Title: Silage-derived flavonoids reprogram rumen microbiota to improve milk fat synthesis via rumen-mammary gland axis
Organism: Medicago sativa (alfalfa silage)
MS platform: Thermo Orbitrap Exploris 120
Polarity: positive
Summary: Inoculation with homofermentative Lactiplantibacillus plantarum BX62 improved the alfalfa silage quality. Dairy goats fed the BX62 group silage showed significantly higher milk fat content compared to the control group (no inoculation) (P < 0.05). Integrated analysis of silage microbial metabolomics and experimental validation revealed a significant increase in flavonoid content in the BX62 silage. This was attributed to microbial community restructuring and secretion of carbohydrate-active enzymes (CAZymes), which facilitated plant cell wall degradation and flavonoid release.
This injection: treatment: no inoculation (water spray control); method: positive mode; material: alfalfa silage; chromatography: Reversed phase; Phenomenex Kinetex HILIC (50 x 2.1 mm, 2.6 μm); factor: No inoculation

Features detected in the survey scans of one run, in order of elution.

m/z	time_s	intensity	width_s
281.1745	184	2.8e6	4
263.1641	184	2.7e6	4
311.1829	184	2.6e6	7
373.2220	184	1.9e6	3
279.1703	184	1.8e6	3
350.2902	184	1.4e6	4
357.1332	185	3.2e6	4
483.0926	185	2.3e6	3
227.1264	185	2.0e6	5
350.1825	185	2.0e6	3
655.2365	185	1.9e6	5
163.1116	185	1.8e6	3
207.0651	185	8.3e6	3
179.0701	185	4.1e6	3
415.1749	185	3.4e6	4
203.1041	185	1.9e6	3
444.2605	185	1.6e6	5
239.1253	185	1.3e6	9
397.1645	185	8.8e6	4
107.0854	185	2.6e6	3
574.2653	185	2.5e6	5
137.0960	185	1.6e6	4
579.2206	186	5.4e6	5
375.1437	186	4.2e6	3
355.2228	186	3.5e6	3
397.1258	186	3.4e6	3
406.2076	186	2.1e6	4
371.1700	186	1.5e6	3
389.1808	186	1.5e6	3
859.1929	186	3.9e6	6
458.3956	186	2.8e6	4
411.1626	186	2.4e6	4
537.2131	186	2.2e6	3
688.2419	186	2.2e6	5
419.2903	186	1.6e6	8
665.2810	186	1.5e6	3
519.2023	186	1.4e6	5
187.1691	186	1.3e6	2
344.2430	186	1.2e6	12
225.1485	186	7.3e6	3
427.1366	186	5.4e6	5
323.1278	186	4.7e6	4
365.1819	186	3.2e6	3
241.1046	186	3.1e6	4
278.1607	186	2.1e6	3
577.2051	186	1.8e6	6
583.2177	186	1.8e6	4
408.2249	186	1.5e6	3
151.0752	186	1.4e6	3
269.1746	186	1.4e6	5
177.0909	186	1.3e6	3
572.2495	186	1.3e6	4
212.0375	186	1.3e6	2
336.2032	187	5.0e6	3
359.1492	187	4.4e6	3
405.1545	187	2.8e6	3
211.1692	187	2.6e6	4
283.1153	187	2.4e6	3
379.1500	187	2.0e6	3
261.1331	187	1.5e6	3
464.2315	187	8.8e6	5
241.1431	187	6.1e6	3
202.1259	187	5.0e6	3
319.1289	187	4.7e6	3
224.1079	187	2.1e6	3
336.1813	187	2.1e6	3
290.1962	187	1.7e6	7
394.1968	187	1.6e6	3
285.2060	187	1.5e6	7
399.1419	187	1.4e6	4
515.2126	188	8.8e6	3
537.1937	188	7.6e6	3
267.1203	188	5.8e6	3
412.2675	188	3.6e6	4
345.1697	188	3.4e6	3
289.1547	188	3.1e6	6
294.1371	188	2.9e6	4
390.2852	188	2.6e6	4
343.2098	188	2.3e6	10
363.2379	188	1.9e6	6
284.1490	188	1.5e6	4
195.1016	188	1.5e6	3
303.2166	188	1.4e6	6
263.1260	188	1.4e6	6
357.2384	188	1.3e6	3
316.1187	188	1.3e6	4
553.1688	188	1.3e6	3
346.1873	188	9.2e6	3
464.2069	188	3.1e6	3
401.1939	188	2.9e6	6
189.0909	188	1.4e6	3
497.2022	188	1.2e6	3
219.1378	188	6.9e6	5
237.1484	188	4.8e6	6
366.2023	188	2.0e6	3
389.1232	188	1.3e6	2
311.1275	189	6.1e6	6
829.1824	189	5.1e6	5
401.1595	189	3.9e6	3
164.1068	189	2.2e6	3
457.3276	189	1.5e6	5
453.0820	189	1.3e6	3
185.1145	189	1.3e6	5
177.1272	189	3.8e6	3
327.1441	189	2.0e6	5
637.1768	189	1.8e6	3
213.1485	190	5.1e6	3
271.1288	190	2.3e6	4
669.2030	190	2.2e6	3
269.1149	190	2.2e6	3
270.1130	190	1.5e6	3
324.2530	190	1.3e6	5
691.1854	190	1.3e6	3
383.1469	190	3.7e6	3
146.0599	190	2.5e6	3
424.2185	190	1.6e6	5
314.1382	190	1.5e6	3
369.1331	190	5.4e6	4
549.2121	190	5.4e6	4
350.1962	190	2.7e6	3
339.1225	190	2.5e6	7
419.1705	190	2.5e6	10
602.2599	190	1.7e6	5
471.0900	190	1.5e6	3
803.2890	190	1.3e6	7
567.2229	191	6.5e6	5
449.1080	191	6.0e6	3
234.2062	191	4.4e6	3
287.0549	191	2.2e6	3
373.1282	191	1.4e6	9
286.1646	191	1.4e6	3
389.1595	191	9.7e6	4
609.2309	191	5.5e6	5
331.0924	191	4.7e6	3
799.1719	191	4.4e6	5
377.2899	191	1.5e6	10
102.0337	191	1.4e6	37
235.1327	191	7.3e6	3
217.1221	191	7.2e6	3
306.1911	191	6.1e6	3
271.1536	191	4.9e6	3
399.2719	191	3.8e6	11
632.2613	191	2.9e6	3
537.2132	191	2.1e6	6
427.1576	191	1.9e6	4
345.1330	191	1.8e6	3
135.1167	191	1.7e6	3
424.2552	191	1.6e6	3
345.1448	191	1.6e6	3
332.2066	191	1.5e6	3
301.0707	191	1.3e6	11
369.1180	192	1.8e6	3
577.2047	192	1.7e6	5
464.3014	192	1.6e6	5
326.2325	192	1.0e7	4
545.1268	192	5.7e6	3
540.1715	192	4.1e6	3
355.2227	192	1.6e6	3
351.1076	192	1.4e6	3
535.1964	192	1.4e6	6
446.2211	192	1.4e6	17
466.2075	193	2.4e6	3
471.1626	193	1.5e6	3
320.1606	193	1.5e6	3
401.2877	193	1.5e6	5
322.2013	193	3.2e6	3
637.2258	193	2.8e6	5
378.2486	193	1.9e6	13
218.1385	193	1.6e6	4
623.1611	193	1.6e6	3
179.1063	193	1.2e6	3
255.1202	194	5.8e6	3
408.2240	194	2.3e6	6
835.3134	194	1.8e6	7
665.2801	194	1.8e6	9
365.2535	194	1.7e6	6
387.2365	194	1.5e6	4
223.1691	194	1.3e6	5
453.3439	194	1.3e6	4
245.1382	194	3.5e6	3
282.1487	194	2.9e6	3
299.1831	194	2.5e6	4
266.1073	194	2.2e6	3
400.2701	194	2.0e6	6
178.0829	194	1.9e6	3
364.2114	194	1.3e6	4
396.2241	194	1.3e6	3
348.1839	194	4.3e6	5
348.2029	194	3.9e6	3
297.1673	194	3.5e6	6
366.2140	194	3.1e6	3
323.1382	194	3.1e6	3
259.0163	194	2.5e6	3
441.2022	194	2.2e6	3
344.1491	194	2.0e6	3
217.9897	194	1.7e6	3
325.1069	194	1.7e6	4
362.2185	194	1.4e6	3
430.2800	194	1.3e6	7
454.3165	195	7.3e6	6
